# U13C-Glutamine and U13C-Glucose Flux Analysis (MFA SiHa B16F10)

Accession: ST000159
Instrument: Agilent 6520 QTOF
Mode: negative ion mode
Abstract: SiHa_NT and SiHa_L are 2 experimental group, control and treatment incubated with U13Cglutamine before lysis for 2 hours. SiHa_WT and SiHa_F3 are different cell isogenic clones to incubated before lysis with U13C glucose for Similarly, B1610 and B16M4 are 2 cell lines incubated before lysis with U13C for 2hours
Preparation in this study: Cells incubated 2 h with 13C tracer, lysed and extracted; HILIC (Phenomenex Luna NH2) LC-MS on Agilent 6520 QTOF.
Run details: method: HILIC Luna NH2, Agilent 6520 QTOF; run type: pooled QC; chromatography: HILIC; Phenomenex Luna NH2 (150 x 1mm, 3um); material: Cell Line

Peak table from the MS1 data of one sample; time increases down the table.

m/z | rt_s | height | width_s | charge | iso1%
865.740 | 1396 | 1.5e3 | 261 | - | -
254.956 | 1396 | 1.4e3 | 21 | - | -
546.842 | 1396 | 1.3e3 | 10 | - | -
254.907 | 1400 | 2.9e3 | 66 | - | -
537.808 | 1401 | 1.7e3 | 109 | - | -
392.846 | 1402 | 1.8e3 | 9 | - | -
438.884 | 1402 | 1.6e3 | 81 | - | -
450.788 | 1403 | 2.2e3 | 9 | - | -
372.957 | 1403 | 1.5e3 | 9 | - | -
483.882 | 1403 | 1.3e3 | 52 | - | -
235.924 | 1403 | 1.3e3 | 67 | - | -
664.783 | 1406 | 1.7e3 | 102 | - | -
271.882 | 1406 | 1.4e3 | 26 | - | -
743.758 | 1406 | 1.2e3 | 22 | - | -
272.884 | 1407 | 2.0e3 | 12 | - | -
193.055 | 1407 | 1.4e3 | 11 | - | -
503.836 | 1407 | 1.3e3 | 76 | - | -
390.820 | 1408 | 2.5e3 | 29 | - | -
354.955 | 1408 | 1.7e3 | 92 | - | -
410.828 | 1408 | 1.6e3 | 89 | - | -
630.794 | 1409 | 1.2e3 | 17 | - | -
422.863 | 1410 | 1.7e3 | 94 | - | -
576.822 | 1410 | 1.2e3 | 95 | - | -
556.803 | 1411 | 1.4e3 | 17 | - | -
356.849 | 1411 | 1.3e3 | 51 | - | -
372.959 | 1411 | 1.3e3 | 11 | - | -
640.788 | 1412 | 1.9e3 | 12 | - | -
512.799 | 1412 | 1.7e3 | 25 | - | -
314.880 | 1413 | 3.0e3 | 47 | - | -
362.902 | 1413 | 1.5e3 | 10 | - | -
486.809 | 1413 | 1.4e3 | 12 | - | -
350.859 | 1414 | 1.2e3 | 13 | - | -
270.934 | 1415 | 2.2e3 | 22 | - | -
597.822 | 1415 | 2.2e3 | 191 | - | -
546.837 | 1415 | 1.4e3 | 44 | - | -
272.937 | 1415 | 1.2e3 | 11 | - | -
581.815 | 1416 | 2.2e3 | 297 | - | -
590.777 | 1416 | 1.2e3 | 15 | - | -
450.789 | 1418 | 2.0e3 | 11 | - | -
332.881 | 1419 | 2.3e3 | 19 | - | -
613.787 | 1419 | 1.1e3 | 33 | - | -
434.837 | 1420 | 1.3e3 | 8 | 1 | 41
590.770 | 1420 | 1.3e3 | 28 | - | -
265.005 | 1420 | 1.2e3 | 36 | - | -
174.060 | 1421 | 2.1e3 | 31 | - | -
417.873 | 1421 | 1.1e3 | 19 | - | -
176.934 | 1422 | 1.6e3 | 19 | - | -
168.966 | 1422 | 1.4e3 | 24 | - | -
392.849 | 1423 | 1.9e3 | 68 | - | -
150.942 | 1423 | 1.3e3 | 19 | - | -
254.958 | 1423 | 1.2e3 | 12 | - | -
522.840 | 1423 | 1.1e3 | 18 | - | -
562.840 | 1424 | 1.8e3 | 44 | - | -
382.905 | 1424 | 1.5e3 | 76 | - | -
375.853 | 1424 | 1.1e3 | 42 | - | -
484.879 | 1425 | 1.5e3 | 46 | - | -
735.772 | 1425 | 1.2e3 | 110 | - | -
332.878 | 1426 | 2.3e3 | 12 | - | -
272.882 | 1426 | 2.0e3 | 99 | - | -
742.758 | 1426 | 1.8e3 | 255 | 1 | 51
157.947 | 1426 | 1.1e3 | 40 | - | -
276.929 | 1427 | 1.9e3 | 60 | - | -
486.804 | 1427 | 1.9e3 | 46 | - | -
177.040 | 1427 | 1.5e3 | 44 | - | -
374.855 | 1428 | 3.3e3 | 53 | - | -
362.898 | 1429 | 1.9e3 | 55 | - | -
264.009 | 1429 | 1.6e3 | 126 | - | -
314.877 | 1430 | 3.1e3 | 12 | - | -
350.917 | 1430 | 1.4e3 | 57 | - | -
582.811 | 1430 | 1.3e3 | 55 | - | -
787.762 | 1430 | 1.2e3 | 75 | - | -
253.022 | 1431 | 3.3e3 | 187 | - | -
168.963 | 1431 | 1.6e3 | 7 | - | -
331.848 | 1431 | 1.2e3 | 39 | - | -
332.883 | 1432 | 2.4e3 | 29 | - | -
330.896 | 1432 | 2.1e3 | 12 | - | -
285.096 | 1432 | 1.5e3 | 18 | - | -
296.882 | 1433 | 1.3e3 | 7 | - | -
590.764 | 1433 | 1.2e3 | 9 | - | -
639.784 | 1434 | 3.3e3 | 295 | - | -
314.883 | 1434 | 2.5e3 | 8 | - | -
561.823 | 1434 | 1.6e3 | 14 | - | -
372.964 | 1434 | 1.5e3 | 5 | - | -
576.818 | 1434 | 1.5e3 | 21 | - | -
276.926 | 1435 | 1.7e3 | 13 | - | -
762.766 | 1436 | 1.8e3 | 304 | - | -
320.888 | 1436 | 1.6e3 | 26 | - | -
450.941 | 1436 | 1.2e3 | 29 | - | -
560.808 | 1437 | 3.8e3 | 305 | - | -
330.900 | 1437 | 1.9e3 | 10 | - | -
176.937 | 1437 | 1.7e3 | 15 | - | -
168.968 | 1437 | 1.6e3 | 8 | - | -
264.011 | 1438 | 1.2e3 | 7 | - | -
559.809 | 1440 | 2.0e3 | 175 | - | -
516.829 | 1440 | 1.8e3 | 28 | - | -
193.058 | 1440 | 1.5e3 | 30 | - | -
598.822 | 1440 | 1.4e3 | 11 | - | -
195.037 | 1440 | 1.3e3 | 14 | - | -
215.917 | 1440 | 1.2e3 | 9 | - | -
196.995 | 1441 | 1.6e3 | 72 | - | -
235.922 | 1441 | 1.2e3 | 32 | - | -
538.946 | 1441 | 1.2e3 | 20 | - | -
450.792 | 1442 | 2.3e3 | 16 | - | -
356.998 | 1442 | 1.9e3 | 8 | - | -
840.743 | 1442 | 1.2e3 | 127 | - | -
254.908 | 1443 | 3.0e3 | 152 | - | -
285.098 | 1443 | 1.6e3 | 14 | - | -
759.770 | 1445 | 2.7e3 | 309 | - | -
409.826 | 1445 | 1.2e3 | 58 | - | -
330.895 | 1446 | 2.2e3 | 6 | - | -
492.801 | 1446 | 2.1e3 | 80 | - | -
275.107 | 1446 | 1.6e3 | 43 | - | -
680.795 | 1446 | 1.3e3 | 47 | - | -
314.880 | 1447 | 3.2e3 | 53 | - | -
354.950 | 1447 | 1.4e3 | 9 | - | -
215.914 | 1447 | 1.2e3 | 37 | - | -
741.761 | 1447 | 1.2e3 | 248 | - | -
864.741 | 1448 | 2.1e3 | 295 | - | -
561.828 | 1448 | 1.7e3 | 6 | - | -
708.780 | 1448 | 1.4e3 | 137 | - | -
595.807 | 1449 | 2.5e3 | 53 | - | -
434.972 | 1449 | 2.1e3 | 159 | - | -
559.807 | 1449 | 1.6e3 | 9 | - | -
254.960 | 1449 | 1.5e3 | 12 | - | -
512.798 | 1450 | 2.0e3 | 58 | - | -
598.828 | 1450 | 1.7e3 | 7 | - | -
408.828 | 1451 | 3.6e3 | 269 | - | -
452.821 | 1451 | 2.7e3 | 228 | - | -
390.817 | 1451 | 2.3e3 | 69 | - | -
556.807 | 1451 | 1.3e3 | 95 | - | -
866.740 | 1452 | 1.1e3 | 89 | - | -
176.936 | 1453 | 1.9e3 | 8 | - | -
372.960 | 1453 | 1.6e3 | 37 | - | -
590.767 | 1453 | 1.5e3 | 19 | - | -
777.771 | 1453 | 1.3e3 | 186 | - | -
522.848 | 1453 | 1.2e3 | 7 | - | -
492.798 | 1454 | 2.6e3 | 14 | 1 | 37
313.900 | 1455 | 1.4e3 | 45 | - | -
350.915 | 1455 | 1.2e3 | 9 | - | -
702.799 | 1456 | 2.0e3 | 84 | - | -
434.836 | 1456 | 1.5e3 | 17 | - | -
275.111 | 1456 | 1.4e3 | 10 | - | -
312.987 | 1457 | 3.6e3 | 186 | 1 | 29
374.854 | 1457 | 3.4e3 | 100 | 1 | 27
295.891 | 1457 | 2.5e3 | 87 | - | -
330.898 | 1457 | 2.1e3 | 11 | - | -
400.863 | 1457 | 2.0e3 | 163 | - | -
330.999 | 1457 | 2.0e3 | 23 | - | -
562.833 | 1457 | 1.7e3 | 9 | 1 | 49
538.804 | 1457 | 1.4e3 | 176 | - | -
806.987 | 1457 | 1.4e3 | 113 | - | -
674.796 | 1458 | 1.8e3 | 136 | - | -
508.808 | 1458 | 1.3e3 | 20 | - | -
196.995 | 1459 | 1.6e3 | 87 | - | -
313.896 | 1459 | 1.2e3 | 8 | - | -
168.965 | 1460 | 1.9e3 | 95 | - | -
551.813 | 1460 | 1.8e3 | 34 | - | -
320.888 | 1460 | 1.6e3 | 181 | - | -
672.751 | 1460 | 1.4e3 | 67 | - | -
198.997 | 1460 | 1.3e3 | 8 | - | -
438.879 | 1460 | 1.2e3 | 9 | - | -
820.735 | 1460 | 1.1e3 | 68 | - | -
637.787 | 1461 | 3.1e3 | 297 | - | -
212.911 | 1461 | 1.6e3 | 23 | - | -
276.881 | 1462 | 3.0e3 | 153 | - | -
373.866 | 1462 | 1.7e3 | 85 | - | -
410.827 | 1462 | 1.5e3 | 92 | - | -
761.768 | 1463 | 2.6e3 | 302 | - | -
561.819 | 1463 | 1.9e3 | 42 | - | -
778.775 | 1463 | 1.8e3 | 238 | - | -
317.893 | 1464 | 2.7e3 | 290 | - | -
177.042 | 1464 | 1.8e3 | 39 | - | -
606.741 | 1464 | 1.2e3 | 15 | - | -
176.047 | 1465 | 3.1e3 | 285 | - | -
176.940 | 1465 | 1.7e3 | 10 | - | -
285.097 | 1465 | 1.7e3 | 37 | - | -
174.059 | 1466 | 2.0e3 | 99 | - | -
546.770 | 1466 | 1.3e3 | 10 | - | -
254.956 | 1466 | 1.2e3 | 26 | - | -
276.926 | 1467 | 1.5e3 | 13 | - | -
350.919 | 1467 | 1.2e3 | 14 | - | -
330.895 | 1468 | 1.8e3 | 19 | - | -
562.841 | 1468 | 1.7e3 | 19 | - | -
296.884 | 1469 | 1.7e3 | 74 | - | -
434.831 | 1469 | 1.4e3 | 6 | - | -
192.071 | 1470 | 1.2e3 | 120 | - | -
551.808 | 1472 | 1.9e3 | 19 | - | -
598.822 | 1472 | 1.7e3 | 132 | - | -
486.805 | 1473 | 1.7e3 | 87 | - | -
196.906 | 1474 | 4.1e3 | 188 | - | -
176.934 | 1474 | 1.7e3 | 6 | - | -
340.895 | 1475 | 1.6e3 | 13 | - | -
664.782 | 1475 | 1.2e3 | 20 | - | -
450.790 | 1476 | 2.3e3 | 25 | - | -
438.879 | 1476 | 1.4e3 | 18 | - | -
508.811 | 1476 | 1.4e3 | 34 | - | -
512.796 | 1477 | 2.0e3 | 73 | - | -
546.772 | 1479 | 1.4e3 | 24 | - | -
313.900 | 1480 | 1.4e3 | 23 | - | -
312.838 | 1481 | 1.8e3 | 65 | - | -
562.830 | 1481 | 1.4e3 | 15 | - | -
317.895 | 1483 | 2.0e3 | 10 | - | -
522.842 | 1483 | 1.2e3 | 30 | - | -
512.800 | 1484 | 1.9e3 | 13 | - | -
717.762 | 1484 | 1.2e3 | 120 | - | -
392.850 | 1486 | 2.1e3 | 69 | - | -
270.934 | 1486 | 1.6e3 | 9 | - | -
199.000 | 1486 | 1.4e3 | 28 | - | -
417.874 | 1486 | 1.3e3 | 82 | - | -
340.897 | 1488 | 2.1e3 | 60 | - | -
942.718 | 1488 | 1.5e3 | 260 | - | -
434.836 | 1488 | 1.4e3 | 13 | 1 | 41
235.925 | 1488 | 1.3e3 | 27 | - | -
590.771 | 1489 | 1.4e3 | 9 | - | -
350.919 | 1489 | 1.3e3 | 11 | - | -
235.921 | 1489 | 1.2e3 | 7 | - | -
556.806 | 1489 | 1.2e3 | 20 | - | -
659.791 | 1490 | 1.2e3 | 125 | - | -
390.822 | 1492 | 2.0e3 | 28 | - | -
356.853 | 1492 | 1.2e3 | 52 | - | -
332.882 | 1493 | 2.2e3 | 53 | - | -
176.941 | 1493 | 1.5e3 | 6 | - | -
516.850 | 1494 | 1.3e3 | 8 | - | -
450.828 | 1494 | 1.2e3 | 8 | - | -
434.831 | 1495 | 1.3e3 | 9 | - | -
330.897 | 1496 | 1.8e3 | 18 | - | -
175.957 | 1496 | 1.6e3 | 15 | - | -
516.799 | 1497 | 1.8e3 | 8 | - | -
561.810 | 1497 | 1.5e3 | 8 | - | -
516.818 | 1499 | 1.9e3 | 36 | - | -
270.933 | 1499 | 1.5e3 | 27 | - | -
313.898 | 1499 | 1.3e3 | 17 | - | -
882.749 | 1501 | 1.4e3 | 246 | 1 | 62
450.936 | 1501 | 1.2e3 | 48 | - | -
193.057 | 1501 | 1.1e3 | 9 | - | -
503.837 | 1501 | 1.1e3 | 23 | - | -
450.793 | 1502 | 1.7e3 | 8 | - | -
174.064 | 1502 | 1.5e3 | 9 | - | -
562.829 | 1502 | 1.4e3 | 14 | - | -
459.831 | 1503 | 1.8e3 | 223 | - | -
354.957 | 1503 | 1.6e3 | 10 | - | -
576.821 | 1503 | 1.3e3 | 130 | - | -
546.772 | 1503 | 1.3e3 | 11 | - | -
212.913 | 1504 | 1.3e3 | 87 | - | -
648.811 | 1504 | 1.2e3 | 112 | - | -
641.782 | 1504 | 1.1e3 | 158 | - | -
516.801 | 1505 | 2.1e3 | 8 | - | -
177.041 | 1505 | 1.8e3 | 33 | - | -
295.891 | 1506 | 2.9e3 | 56 | - | -
330.897 | 1506 | 1.7e3 | 18 | - | -
354.953 | 1506 | 1.6e3 | 20 | - | -
422.865 | 1506 | 1.4e3 | 110 | - | -
256.963 | 1506 | 1.2e3 | 21 | - | -
514.947 | 1507 | 1.4e3 | 214 | - | -
362.897 | 1507 | 1.2e3 | 14 | - | -
555.813 | 1508 | 1.2e3 | 46 | - | -
276.927 | 1509 | 1.8e3 | 37 | - | -
355.854 | 1510 | 1.7e3 | 7 | - | -
595.798 | 1511 | 2.3e3 | 20 | - | -
285.096 | 1511 | 1.5e3 | 22 | - | -
350.914 | 1511 | 1.3e3 | 10 | - | -
664.782 | 1512 | 1.3e3 | 47 | - | -
708.775 | 1513 | 1.6e3 | 51 | - | -
410.822 | 1513 | 1.3e3 | 10 | - | -
332.883 | 1515 | 2.3e3 | 25 | - | -
595.803 | 1516 | 2.8e3 | 10 | - | -
285.099 | 1516 | 1.8e3 | 27 | - | -
702.804 | 1516 | 1.2e3 | 13 | - | -
210.918 | 1517 | 3.4e3 | 12 | - | -
434.974 | 1517 | 1.8e3 | 6 | - | -
176.940 | 1517 | 1.5e3 | 22 | - | -
434.833 | 1517 | 1.4e3 | 9 | - | -
715.768 | 1517 | 1.2e3 | 13 | - | -
348.864 | 1518 | 2.4e3 | 7 | - | -
193.058 | 1518 | 1.5e3 | 14 | - | -
543.849 | 1518 | 1.2e3 | 27 | - | -
562.834 | 1519 | 1.3e3 | 16 | - | -
314.880 | 1520 | 3.4e3 | 87 | - | -
450.788 | 1523 | 1.8e3 | 16 | - | -
264.007 | 1523 | 1.4e3 | 8 | - | -
270.935 | 1524 | 1.6e3 | 47 | - | -
354.950 | 1524 | 1.4e3 | 12 | - | -
698.764 | 1525 | 1.5e3 | 116 | - | -
362.903 | 1525 | 1.3e3 | 25 | - | -
659.792 | 1527 | 1.2e3 | 36 | - | -
546.777 | 1529 | 1.1e3 | 5 | - | -
392.853 | 1531 | 2.1e3 | 10 | - | -
812.748 | 1531 | 1.5e3 | 138 | - | -
348.857 | 1532 | 2.0e3 | 9 | - | -
192.905 | 1534 | 2.1e3 | 101 | - | -
174.061 | 1534 | 1.6e3 | 27 | - | -
562.833 | 1534 | 1.3e3 | 14 | - | -
276.924 | 1535 | 1.5e3 | 7 | - | -
674.790 | 1536 | 1.5e3 | 18 | - | -
417.874 | 1537 | 1.3e3 | 51 | - | -
493.803 | 1537 | 1.3e3 | 11 | - | -
658.792 | 1539 | 3.0e3 | 284 | - | -
319.889 | 1539 | 2.2e3 | 41 | - | -
350.915 | 1539 | 1.2e3 | 31 | - | -
312.838 | 1539 | 1.2e3 | 21 | - | -
673.770 | 1539 | 1.1e3 | 28 | - | -
450.792 | 1540 | 2.0e3 | 17 | - | -
195.034 | 1540 | 1.4e3 | 79 | - | -
193.056 | 1541 | 1.6e3 | 24 | - | -
296.884 | 1541 | 1.6e3 | 34 | - | -
235.924 | 1541 | 1.3e3 | 39 | - | -
198.998 | 1541 | 1.2e3 | 6 | - | -
516.808 | 1542 | 2.5e3 | 10 | - | -
362.898 | 1542 | 1.3e3 | 20 | - | -
177.040 | 1542 | 1.3e3 | 26 | - | -
648.807 | 1542 | 1.1e3 | 18 | - | -
733.770 | 1543 | 1.4e3 | 170 | - | -
199.002 | 1545 | 1.5e3 | 35 | - | -
544.846 | 1545 | 1.5e3 | 21 | 1 | 39
866.737 | 1545 | 1.1e3 | 52 | - | -
726.788 | 1546 | 1.8e3 | 71 | - | -
717.763 | 1546 | 1.3e3 | 46 | - | -
379.913 | 1547 | 1.8e3 | 6 | - | -
701.799 | 1547 | 1.8e3 | 83 | - | -
272.884 | 1547 | 1.4e3 | 92 | - | -
450.935 | 1548 | 1.2e3 | 50 | - | -
348.861 | 1550 | 2.0e3 | 33 | - | -
806.989 | 1550 | 1.1e3 | 102 | - | -
604.813 | 1551 | 1.4e3 | 55 | - | -
260.924 | 1552 | 2.7e3 | 10 | - | -
514.946 | 1553 | 1.4e3 | 24 | - | -
208.074 | 1553 | 1.4e3 | 61 | - | -
254.959 | 1554 | 1.4e3 | 24 | - | -
555.815 | 1554 | 1.3e3 | 37 | - | -
174.059 | 1555 | 1.9e3 | 18 | - | -
312.838 | 1556 | 1.2e3 | 13 | - | -
673.769 | 1556 | 1.2e3 | 8 | - | -
340.896 | 1557 | 1.8e3 | 45 | - | -
235.923 | 1557 | 1.6e3 | 15 | - | -
138.982 | 1557 | 1.2e3 | 31 | - | -
728.778 | 1557 | 1.2e3 | 37 | - | -
374.852 | 1558 | 2.6e3 | 8 | - | -
562.825 | 1558 | 1.3e3 | 44 | - | -
276.928 | 1559 | 1.6e3 | 21 | - | -
486.809 | 1559 | 1.3e3 | 15 | - | -
659.792 | 1559 | 1.1e3 | 21 | - | -
390.817 | 1560 | 1.6e3 | 20 | - | -
623.823 | 1560 | 1.5e3 | 50 | - | -
582.813 | 1561 | 1.3e3 | 127 | - | -
176.048 | 1562 | 2.7e3 | 13 | - | -
330.897 | 1562 | 1.7e3 | 81 | - | -
434.835 | 1562 | 1.3e3 | 23 | - | -
486.801 | 1562 | 1.3e3 | 26 | - | -
381.908 | 1562 | 1.2e3 | 64 | - | -
216.915 | 1563 | 1.1e3 | 36 | - | -
276.930 | 1565 | 1.6e3 | 24 | - | -
556.811 | 1565 | 1.1e3 | 14 | - | -
285.096 | 1567 | 1.8e3 | 24 | - | -
434.826 | 1568 | 1.3e3 | 11 | - | -
350.910 | 1568 | 1.2e3 | 7 | - | -
195.033 | 1569 | 1.3e3 | 19 | - | -
348.862 | 1571 | 2.0e3 | 55 | - | -
698.758 | 1571 | 1.8e3 | 25 | - | -
648.812 | 1571 | 1.2e3 | 30 | - | -
208.072 | 1572 | 1.7e3 | 30 | - | -
312.838 | 1574 | 1.2e3 | 8 | - | -
597.818 | 1576 | 2.1e3 | 49 | - | -
372.961 | 1576 | 1.8e3 | 19 | - | -
390.815 | 1577 | 1.7e3 | 10 | - | -
175.957 | 1577 | 1.6e3 | 22 | - | -
176.943 | 1577 | 1.4e3 | 7 | - | -
673.762 | 1577 | 1.2e3 | 7 | - | -
551.810 | 1578 | 2.5e3 | 11 | - | -
193.056 | 1579 | 1.6e3 | 31 | - | -
837.747 | 1579 | 1.4e3 | 237 | - | -
503.836 | 1579 | 1.3e3 | 62 | - | -
736.769 | 1580 | 1.7e3 | 196 | - | -
417.870 | 1580 | 1.2e3 | 9 | - | -
556.804 | 1580 | 1.2e3 | 29 | - | -
590.769 | 1581 | 1.4e3 | 93 | - | -
598.818 | 1582 | 1.4e3 | 12 | - | -
863.744 | 1583 | 1.3e3 | 54 | - | -
528.764 | 1583 | 1.2e3 | 33 | - | -
715.762 | 1583 | 1.2e3 | 49 | - | -
459.834 | 1584 | 1.8e3 | 13 | - | -
116.965 | 1584 | 1.4e3 | 51 | - | -
312.839 | 1584 | 1.2e3 | 16 | - | -
392.848 | 1585 | 2.2e3 | 7 | - | -
521.848 | 1585 | 1.5e3 | 28 | - | -
659.791 | 1585 | 1.2e3 | 41 | - | -
734.770 | 1586 | 3.4e3 | 191 | - | -
551.800 | 1586 | 2.4e3 | 10 | - | -
332.883 | 1586 | 2.3e3 | 49 | - | -
434.832 | 1586 | 1.4e3 | 12 | - | -
313.900 | 1588 | 1.8e3 | 87 | - | -
254.911 | 1589 | 2.8e3 | 23 | - | -
538.806 | 1589 | 1.7e3 | 109 | 1 | 34
270.937 | 1589 | 1.5e3 | 8 | - | -
486.807 | 1589 | 1.3e3 | 27 | - | -
595.795 | 1590 | 3.4e3 | 79 | - | -
943.717 | 1592 | 1.1e3 | 263 | - | -
215.916 | 1593 | 1.1e3 | 34 | - | -
390.966 | 1594 | 3.3e3 | 196 | - | -
452.821 | 1594 | 2.4e3 | 30 | 1 | 40
390.821 | 1594 | 1.9e3 | 33 | - | -
